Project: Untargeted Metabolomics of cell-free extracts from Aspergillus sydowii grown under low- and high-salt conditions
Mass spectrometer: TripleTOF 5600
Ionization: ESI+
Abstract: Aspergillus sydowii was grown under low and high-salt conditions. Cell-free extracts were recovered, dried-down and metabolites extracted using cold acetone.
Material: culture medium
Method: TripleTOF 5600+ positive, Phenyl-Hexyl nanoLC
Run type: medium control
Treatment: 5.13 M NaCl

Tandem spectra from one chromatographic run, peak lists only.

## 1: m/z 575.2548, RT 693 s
Major: [286.1421 456.2055 481.2756]
Moderate: [70.0677 171.0737 189.0879 268.1328 339.1712 343.1567 396.1807 397.1785 472.6927 509.2451 509.2740 523.2090 523.5522 527.2271 569.2876]

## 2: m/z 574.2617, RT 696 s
Major: [70.0711 183.1380 288.1447 338.1770 369.1786 388.1645 389.1742 389.1964 442.1746 489.2537 526.2728 536.2952 556.2308]
Moderate: [187.1087 211.1107 268.1119 313.1483 550.2990]

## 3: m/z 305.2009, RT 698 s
Major: [143.0932 189.0749 189.1258 202.1056 246.1300 265.1646 271.8394 303.1996 305.2005]
Moderate: [123.1189 184.1336 193.1378 227.1491 245.1495 246.1558 284.1925 302.1910 302.2061]

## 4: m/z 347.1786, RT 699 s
Major: [189.1292 270.1698]
Moderate: [86.0962 102.0916 147.0776 301.0128 311.1958 329.1720]
Minor: [184.1700 259.2034 301.0607 301.1882 302.1758 329.1367]

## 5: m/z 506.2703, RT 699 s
Major: [468.3532]
Moderate: [470.3635 506.2729]
Minor: [155.0823]

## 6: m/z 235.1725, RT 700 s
Major: [217.1958 235.1719]
Moderate: [175.1449 189.9886]
Minor: [86.0970 123.0429 146.9969 147.1162 159.9776 160.9540 165.1253 177.1707 179.1122 188.9831 191.1724 217.0003 217.1104 218.1091]

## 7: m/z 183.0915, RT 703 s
Major: [155.1175]
Moderate: [97.9697 105.0338 127.0161 127.1235 141.9588 155.0476]

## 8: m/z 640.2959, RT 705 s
Major: [415.1867 585.2463]
Moderate: [171.0751 268.1262 318.1318 339.1622 396.1844 416.1866 454.1847 481.2708 497.2720 497.7704 509.2726 525.2403 566.3091 582.2330 586.2522 586.2780]

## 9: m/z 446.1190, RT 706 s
Major: [342.0199]
Moderate: [73.0489 147.0649 341.0149 430.0871]
Minor: [148.0668 202.1062 285.1774 335.2421]

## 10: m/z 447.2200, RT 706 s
Major: [343.0124 362.1668]
Moderate: [143.1175 147.0629 171.1144 189.0866 261.1245 339.1833 341.0197 342.0201 342.0413 362.1870 362.6764 383.0745 429.0876 431.0789 431.1005 447.2189]

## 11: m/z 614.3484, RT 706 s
Major: [189.0859 313.1876 327.2030 398.2741 426.2678]
Moderate: [157.0977 197.1639 211.1439 225.1616 256.1733 285.1903 299.2087 324.2268 381.2502]

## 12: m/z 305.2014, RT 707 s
Major: [123.1167 193.1371 202.1102 223.8315 245.1522 246.1356 265.1620 302.1960 305.2037]
Moderate: [85.0676 123.0400 143.0934 162.0726 189.1268 203.1161 224.1624 246.1222 271.8393]

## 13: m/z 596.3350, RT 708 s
Major: [329.1849 596.3360]
Moderate: [155.0812 240.1880 254.1482 272.1602 325.1862 493.3047 493.3228 521.3072 521.3320]
Minor: [226.1479 268.1701 297.1909 353.1704 494.2440 539.2931 568.3188]

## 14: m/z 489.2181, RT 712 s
Major: [181.0967 229.1007 261.1234 471.1943]
Moderate: [245.0932 273.0552 318.1223 318.1374 319.1289 319.1520]
Minor: [233.1297]

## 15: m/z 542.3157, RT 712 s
Major: [143.1198 171.1195 240.1366 283.0295 311.1670 311.1817 328.6894 382.2444 393.2281 410.2401 410.2632 428.2609 460.2690 481.1120 481.1275 496.1438 501.1304 533.3170]

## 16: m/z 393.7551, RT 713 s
Major: [120.0570 393.7556]
Moderate: [123.1184 184.1692 202.1072 281.1065 284.1902 288.0212 343.7132 348.0446 375.1769 375.7657 384.1776 385.2680]
Minor: [285.1880 301.9792 302.2048 318.0702]

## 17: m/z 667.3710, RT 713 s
Major: [396.2258 667.3798]
Moderate: [155.0823 183.1468 226.1181 272.1624 311.2116 329.1725 329.1897 341.0121 368.2282 539.3040 539.3243 564.3469 574.3253 576.3538 592.3300 592.3628]

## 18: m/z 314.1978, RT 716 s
Major: [297.1891 314.1998]
Moderate: [133.0846 144.1000 177.1119 202.1050 214.1484 268.1288 270.1464 296.1803]
Minor: [103.0721 126.0889 147.0979 193.1414 203.1025 234.1821 240.1277 272.8512]

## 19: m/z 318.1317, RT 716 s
Major: [318.1302]
Moderate: [171.0685 192.0979 272.1257 272.2584 277.1491 277.1619 300.1408]
Minor: [143.0766 168.0552 171.1087 186.0806 251.0155 272.0303 281.9991 300.0127 300.2265]

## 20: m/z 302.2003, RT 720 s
Major: [202.1086 284.1085]
Moderate: [143.1218 162.0737 171.1097 242.0426 285.1209]
Minor: [240.0813 240.0999 284.0704]

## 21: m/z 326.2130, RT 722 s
Major: [281.1618 326.2148]
Moderate: [87.0439 308.1404]
Minor: [129.0973 159.0671 163.0527 262.1352 280.1205 285.2775 308.1194]

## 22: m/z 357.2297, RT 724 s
Major: [120.0571 202.1147 334.7271 357.2339]
Moderate: [115.0381 123.1154 184.1690 245.1478 268.9982 284.1860 284.6842 285.1864 311.1898 320.1596 323.8703 324.2079 327.2337 341.0317]

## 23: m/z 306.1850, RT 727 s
Major: [261.1205 261.1349]
Moderate: [184.1391 189.1009 218.0955 219.1889 288.1152]
Minor: [145.0474]

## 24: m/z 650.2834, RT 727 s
Major: [242.1112 269.0948 313.1450 388.1840 536.2039 607.2216 607.2504 616.3344 644.2954 650.2757]
Moderate: [147.0749 212.0732 268.1363 339.1453 366.1360 389.9772 479.1704 508.2137]

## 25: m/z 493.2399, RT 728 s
Major: [283.1042]
Moderate: [263.1432]

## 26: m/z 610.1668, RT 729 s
Major: [315.0414 483.0932 531.1362 574.1450]
Moderate: [189.1183 242.0014 269.9877 286.0430 302.0295 314.0388 316.0534 320.0311 330.0273 348.0383 350.0217]
Minor: [286.0285 332.0451 357.0430]

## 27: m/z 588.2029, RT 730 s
Major: [311.0688 317.0316 524.1723]
Moderate: [302.0331 314.0356 315.0409 328.0761 349.1041 360.0406 361.0452 433.1196 474.1917 479.1016 481.1564 495.1363 542.1913 570.1771 588.1954]

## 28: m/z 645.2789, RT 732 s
Major: [280.0966 385.2102]
Moderate: [228.1314 229.1247 284.1928 287.1451 358.2123 384.2610 386.1977 386.2199 399.2278 400.2255 410.2289 429.2646 457.2398 457.2670 471.2900 499.3032]

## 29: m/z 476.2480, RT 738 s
Major: [262.1284 476.2477]
Moderate: [216.1220 244.1210]
Minor: [123.1178 187.0634 204.0856 204.1013 211.1456 288.1474 458.2383]

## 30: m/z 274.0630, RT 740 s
Major: [233.1245]
Moderate: [123.1158 143.0949 145.0487 193.1366 202.1077 233.0065 256.0489]
Minor: [184.1348 243.1528]

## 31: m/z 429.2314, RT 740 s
Major: [211.1430]
Moderate: [89.0627 103.0394 133.0865 147.0640 175.0969 177.1089 219.0432 229.1553 267.0894 295.0947 313.0950 341.0251 365.1199 383.1329 409.1837 411.1346 411.1604]

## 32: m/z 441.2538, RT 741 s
Major: [183.1123 211.1435 231.1165]
Moderate: [295.0919 423.1469]

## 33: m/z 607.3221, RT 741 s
Major: [397.1120 492.2864 607.3186]
Moderate: [213.0457 379.1009 423.0654]
Minor: [590.3082]

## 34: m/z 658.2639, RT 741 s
Major: [404.1407 430.1221 448.1307 474.1941 492.2079]
Moderate: [226.0033 282.0749 330.1002 334.1216 344.1116 350.0828 358.1395 417.1276 418.1281 429.1568 474.1551 475.1854 476.2007]

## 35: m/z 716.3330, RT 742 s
Major: [260.1248 716.3318]
Moderate: [171.0770 261.1262 290.1524 295.0965 295.1061 296.1000 318.1541 418.1973 439.1752 440.1898 505.2449 506.1950 577.2527 578.2811 611.2740 656.3010]

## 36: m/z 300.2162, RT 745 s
Major: [300.2179]
Moderate: [176.0902 211.1467 212.1486]
Minor: [144.0637 159.0685 193.1389 226.0064]

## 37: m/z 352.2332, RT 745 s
Major: [267.0795 311.0680]
Moderate: [123.1196 143.0958 171.1245 202.1064 216.1222 250.1557 258.1767 284.1825 324.2133 329.0803 352.2343]
Minor: [298.7000]

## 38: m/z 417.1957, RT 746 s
Major: [207.0622]
Moderate: [202.1057 203.1109 216.1228 217.1254]
Minor: [399.1626 399.1772]

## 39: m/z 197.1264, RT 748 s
Major: [169.1337 197.1290]
Moderate: [141.1398]
Minor: [113.0761 137.0631 151.0356 179.0684]

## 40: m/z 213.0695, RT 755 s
Major: [167.0800 213.0680]
Moderate: [195.0979]
Minor: [86.0605 185.1285]

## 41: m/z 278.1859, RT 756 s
Major: [123.1161 143.0954 145.0487 193.1367 202.1055 261.1570]
Moderate: [81.0682 114.0921 124.1203 131.1162 142.0814 194.1350 202.1151 203.1173 238.9152 243.1180 243.1398 246.1481]

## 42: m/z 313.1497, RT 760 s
Major: [120.0800 123.1165 202.1081 295.0798 313.1543]
Moderate: [91.0545 143.0878 149.0248 166.0844 193.1341 211.1441 251.0372 257.2521 265.0476 267.0668 284.6906 293.0435 295.1134]

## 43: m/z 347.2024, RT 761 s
Major: [202.1071 273.1196 301.1473]
Moderate: [123.1161 143.0938 145.0501 184.1323 188.1323 189.1241 193.1405 216.1252 245.1464 250.0028 258.1758 302.1942 319.1660 324.2113 329.1996]

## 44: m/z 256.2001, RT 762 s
Major: [211.1466]
Moderate: [123.1199 238.1118 256.2017]

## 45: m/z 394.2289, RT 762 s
Major: [142.0855 261.1589]
Moderate: [114.0882 233.1629 247.1714 295.1205 312.0635 353.0807 394.2272]
Minor: [285.1758]

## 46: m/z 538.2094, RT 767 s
Major: [418.1265 474.1930 520.2128]
Moderate: [167.1343 226.0035 253.9982 310.0600 311.0689 328.0774 431.1353 436.1412 476.2243 492.2072]
Minor: [328.0633 476.2037]

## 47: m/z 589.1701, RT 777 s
Major: [299.0485 345.0512]
Moderate: [301.0610 317.0652 344.0619 543.1481 543.1779]
Minor: [301.0726 329.0768]

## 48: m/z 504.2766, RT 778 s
Major: [216.1225 504.2778]
Moderate: [290.1600]
Minor: [123.1158 159.0639 176.0916 189.0725 245.1378 298.1911 316.1643 502.6617]

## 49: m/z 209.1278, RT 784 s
Major: [209.1280]
Moderate: [139.0379 181.1360 191.1101]
Minor: [121.0255 123.0020 139.0858 151.0883 153.0875 153.1404 163.0367 163.0768 163.1207 167.0696 173.1339 191.0349 191.1505 191.1746]

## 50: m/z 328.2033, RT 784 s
Major: [123.1162 171.1261 202.1071 216.1206 250.1609 324.2111 328.2056]
Moderate: [143.0916 156.1005 159.0653 208.8173 228.1175 243.1521 256.8220 265.1652 284.2000 285.1790 302.2130]

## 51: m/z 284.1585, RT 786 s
Major: [70.0669 115.0877 165.9029 202.1061 239.1393 267.1349]
Moderate: [123.1126 123.1203 145.0524 178.0503 184.1328 196.0726 238.1448 239.9702 241.0986 243.1359 265.9777 266.1393]

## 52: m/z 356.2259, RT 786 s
Major: [143.0933 202.1078 245.1485]
Moderate: [123.1149 145.0469 159.0667 184.1333 216.1177 227.1342 228.1148 243.1418 246.1554 250.1550 284.1877 285.1873 315.0885 324.2189 327.2090]

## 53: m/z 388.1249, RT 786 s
Major: [355.0650]
Moderate: [202.1056 266.9890 267.0040 371.0741 371.1056]
Minor: [143.0912 256.0120 282.0567 370.1944]

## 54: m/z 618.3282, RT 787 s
Major: [133.0872 155.0695 360.0421 499.2831 582.3757]
Moderate: [103.0390 147.0562 173.0775 185.1623 199.0905 213.1507 213.1642 235.1305 363.1709 495.2602]
Minor: [99.0434]

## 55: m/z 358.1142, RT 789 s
Major: [256.0156 269.0509 313.0823 317.0794]
Moderate: [168.9667 212.9506 212.9648 227.0057 267.0349 269.0115 269.0229 269.0927 270.0402 285.0895 287.0618 299.0979 312.1163 324.2189]

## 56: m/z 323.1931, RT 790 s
Major: [235.1413 277.1338]
Moderate: [123.1170 145.0519 160.1365 197.1640 202.1067 228.1295 235.0946 236.1384 257.1182 282.1372 284.6988 285.1767 300.1405 305.1006]
Minor: [287.1601 289.1750]

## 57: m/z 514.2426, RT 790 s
Major: [478.2220]
Moderate: [379.1093 393.1579 407.1748 421.1515 422.1604 435.1721 496.2187 496.2320]

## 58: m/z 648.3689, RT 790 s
Major: [133.0853 631.3582]
Moderate: [89.0612 99.0428 155.0695 177.1133 221.1327 261.1255 283.1892 305.1574 349.1845 375.1971]
Minor: [87.0452 195.1230 239.1540 287.1653 587.3264]

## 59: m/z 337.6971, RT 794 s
Major: [123.1166 193.1399 202.1045 216.1241 297.1114]
Moderate: [143.0961 145.0485 200.1537 226.1606 227.1285 228.1194 245.1485 270.1846 284.1857 299.6917 302.1416 324.2086 324.2248]

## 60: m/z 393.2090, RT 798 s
Major: [235.1050 376.1895]
Moderate: [86.0982 131.1182 263.0975 376.2176 393.2072]
Minor: [123.1133]

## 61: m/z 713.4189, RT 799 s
Major: [216.1233 713.4214]
Moderate: [298.2039 499.3050]
Minor: [159.0647 285.1788 459.2683 581.3940]

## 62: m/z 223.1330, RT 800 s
Major: [207.0307]
Moderate: [139.0395 149.0232 177.0544 177.1341 205.1242]
Minor: [135.1184 187.1123]

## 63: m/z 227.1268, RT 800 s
Major: [227.1278]
Moderate: [125.0948 171.1013 181.0876 209.0785]
Minor: [97.0990 135.0799 135.1103 153.0936 153.1242 177.1226 182.1155 191.0583 191.1096 191.1857 209.0908 209.1475 209.1613]

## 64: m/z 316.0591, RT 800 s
Major: [202.0996 286.0512 316.0596]
Moderate: [123.1167 146.0607 154.0726 176.0897 195.0780 198.0255 198.0366 216.1178 242.0193 242.0327 245.1508 270.1164 288.1407 298.0525 298.1065]

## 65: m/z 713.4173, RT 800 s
Major: [216.1228 713.4225]
Moderate: [298.2026 499.3032]
Minor: [123.1175 166.1609 202.1065 285.1804 324.2189 367.2600 416.2365 581.3683]

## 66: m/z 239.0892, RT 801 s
Major: [239.0891]
Moderate: [221.1048]
Minor: [123.0038 151.0361 155.1087 165.0108 171.0517 179.0658 185.9019 193.0444 197.0732 197.1333 206.0874 221.0643 221.1472]

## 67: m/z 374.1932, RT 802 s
Major: [269.9977 358.0670]
Moderate: [138.1288 158.1186 202.1069 219.0685 229.0526 268.0003 268.9957 316.0500]
Minor: [73.0486 356.0641]

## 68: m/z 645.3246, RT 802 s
Major: [313.1030]
Moderate: [155.0657 155.0770 245.1215 331.1230 383.0182 383.0348 389.1864 401.0266 511.2298 540.1641]

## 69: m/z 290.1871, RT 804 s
Major: [245.1228]
Moderate: [188.1245 202.1064 230.1710]
Minor: [258.1710]

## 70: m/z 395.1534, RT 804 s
Major: [302.0583]
Moderate: [125.0734 153.0674 244.1157 245.1250 273.0912 289.0941 307.1021 335.1423 349.1099 349.1261 353.1479 377.1366 395.1540]
Minor: [299.0620]

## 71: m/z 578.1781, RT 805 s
Major: [299.0455 451.1066 542.1536]
Moderate: [173.1185 201.1140 226.0031 229.0539 273.0507 300.0566 314.0371 316.0507 334.0278 341.0404 368.1082 410.1021 410.1206 423.1111 560.1789]

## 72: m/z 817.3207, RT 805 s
Major: [283.0695 329.0819]
Moderate: [245.1240 329.0585 451.1336 527.1804]
Minor: [527.2286]

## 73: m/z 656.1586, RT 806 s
Major: [261.9700 376.0150 394.0251 451.1056 542.1582]
Moderate: [173.1177 201.1131 299.0451 341.0444 351.0195 368.1014 377.0166 395.0272 410.1043 411.1208 412.1326 638.1357 638.1620]

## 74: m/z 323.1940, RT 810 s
Major: [216.1247 284.6892 323.1927]
Moderate: [102.0902 123.1180 145.0500 149.0979 175.1163 202.1067 203.1126 213.0591 227.1413 232.1395 250.1503 258.1127 285.1913 314.2044 315.2095]
